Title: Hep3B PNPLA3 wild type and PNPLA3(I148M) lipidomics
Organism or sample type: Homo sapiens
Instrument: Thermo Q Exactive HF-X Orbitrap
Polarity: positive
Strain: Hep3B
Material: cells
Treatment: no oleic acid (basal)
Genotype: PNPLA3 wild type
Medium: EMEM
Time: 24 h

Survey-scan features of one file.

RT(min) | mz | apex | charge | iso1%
20.07 | 565.5660 | 6.7e5 | - | -
20.07 | 537.5351 | 6.4e5 | - | -
20.09 | 980.8260 | 5.4e6 | 1 | 64
20.09 | 945.7307 | 4.4e6 | 1 | 87
20.09 | 369.3514 | 1.9e6 | - | -
20.09 | 966.8498 | 1.7e6 | - | -
20.09 | 419.3153 | 1.2e6 | - | -
20.09 | 1743.5295 | 1.2e6 | - | -
20.09 | 992.8594 | 8.7e5 | - | -
20.09 | 965.8285 | 8.3e5 | - | -
20.10 | 954.8111 | 7.3e6 | 1 | 63
20.10 | 828.7125 | 2.7e6 | - | -
20.10 | 1832.5741 | 1.8e6 | - | -
20.10 | 843.6826 | 1.3e6 | - | -
20.10 | 726.6899 | 9.2e5 | - | -
20.10 | 908.7782 | 8.6e5 | - | -
20.10 | 653.5496 | 7.7e5 | - | -
20.10 | 352.2455 | 7.5e5 | - | -
20.12 | 919.7147 | 6.2e6 | 1 | 51
20.12 | 1780.5408 | 3.8e6 | 1 | 116
20.12 | 940.8291 | 2.4e6 | - | -
20.12 | 1805.5513 | 2.0e6 | 1 | 155
20.12 | 1808.5650 | 1.8e6 | - | -
20.12 | 384.3257 | 1.0e6 | - | -
20.12 | 615.4869 | 8.2e5 | - | -
20.12 | 801.6917 | 7.9e5 | - | -
20.12 | 651.5344 | 7.7e5 | - | -
20.13 | 984.8766 | 6.0e6 | - | -
20.13 | 599.5039 | 3.3e6 | - | -
20.13 | 625.5184 | 2.8e6 | - | -
20.13 | 540.4468 | 1.4e6 | - | -
20.13 | 224.6981 | 1.0e6 | - | -
20.15 | 895.7149 | 4.4e6 | 1 | 70
20.15 | 1692.5104 | 2.0e6 | - | -
20.15 | 702.6503 | 2.0e6 | - | -
20.16 | 905.7977 | 6.1e6 | - | -
20.16 | 1703.5064 | 4.2e6 | 1 | 120
20.16 | 1710.4769 | 3.1e6 | - | -
20.16 | 915.8141 | 2.6e6 | - | -
20.16 | 1666.4924 | 2.3e6 | - | -
20.18 | 1642.5686 | 6.0e6 | - | -
20.18 | 867.2691 | 2.4e6 | - | -
20.19 | 214.3624 | 5.9e6 | - | -
20.19 | 889.7975 | 3.3e6 | - | -
20.19 | 212.4448 | 2.5e6 | - | -
20.21 | 842.5751 | 5.1e6 | - | -
20.21 | 212.1883 | 3.9e6 | - | -
20.21 | 212.1941 | 3.1e6 | - | -
20.21 | 205.6847 | 2.7e6 | - | -
20.21 | 212.4394 | 2.6e6 | - | -
20.21 | 302.7903 | 2.3e6 | - | -
20.22 | 829.7026 | 7.2e6 | - | -
20.22 | 856.0487 | 7.1e6 | 1 | 72
20.22 | 214.3588 | 7.1e6 | - | -
20.22 | 841.5834 | 7.1e6 | - | -
20.22 | 816.8890 | 4.4e6 | - | -
20.22 | 831.7391 | 3.0e6 | 1 | 81
20.22 | 205.9359 | 2.4e6 | - | -
20.24 | 879.7848 | 5.3e6 | - | -
20.24 | 1658.4464 | 4.6e6 | 1 | 115
20.24 | 1632.4308 | 3.8e6 | - | -
20.24 | 205.6901 | 2.6e6 | - | -
20.25 | 1633.4337 | 6.7e6 | 1 | 40
20.27 | 1607.4171 | 3.9e6 | - | -
20.28 | 878.7835 | 6.6e6 | - | -
20.28 | 843.6845 | 3.2e6 | 1 | 62
20.28 | 1660.4529 | 2.9e6 | - | -
20.30 | 1684.4617 | 4.5e6 | 1 | 96
20.30 | 875.6883 | 3.1e6 | - | -
20.30 | 857.7583 | 2.2e6 | - | -
20.30 | 683.6566 | 2.2e6 | - | -
20.30 | 218.6924 | 2.0e6 | - | -
20.30 | 658.5098 | 1.4e6 | - | -
20.31 | 860.7684 | 5.6e6 | 1 | 56
20.31 | 964.8310 | 4.8e6 | 1 | 85
20.31 | 848.8929 | 2.1e6 | - | -
20.31 | 218.9435 | 1.2e6 | - | -
20.33 | 931.8127 | 3.9e6 | - | -
20.34 | 869.6992 | 4.6e6 | 1 | 59
20.34 | 855.7334 | 3.0e6 | - | -
20.34 | 1710.4791 | 2.1e6 | - | -
20.34 | 1737.4966 | 1.5e6 | - | -
20.36 | 1667.5067 | 4.8e6 | - | -
20.36 | 895.7153 | 4.4e6 | 1 | 56
20.36 | 274.2736 | 2.4e6 | - | -
20.36 | 906.8045 | 1.8e6 | - | -
20.36 | 1003.8521 | 1.5e6 | - | -
20.36 | 883.4141 | 1.2e6 | - | -
20.36 | 584.4734 | 9.0e5 | - | -
20.37 | 930.8088 | 6.4e6 | - | -
20.37 | 1641.4902 | 3.3e6 | 1 | 90
20.37 | 921.7284 | 2.0e6 | 1 | 80
20.37 | 1783.5658 | 1.9e6 | 1 | 139
20.37 | 663.4532 | 1.9e6 | - | -
20.37 | 882.3961 | 1.8e6 | - | -
20.37 | 867.2717 | 1.8e6 | - | -
20.37 | 835.7575 | 1.8e6 | - | -
20.39 | 1757.5534 | 4.7e6 | 1 | 113
20.39 | 815.7080 | 2.5e6 | - | -
20.39 | 931.7704 | 1.4e6 | - | -
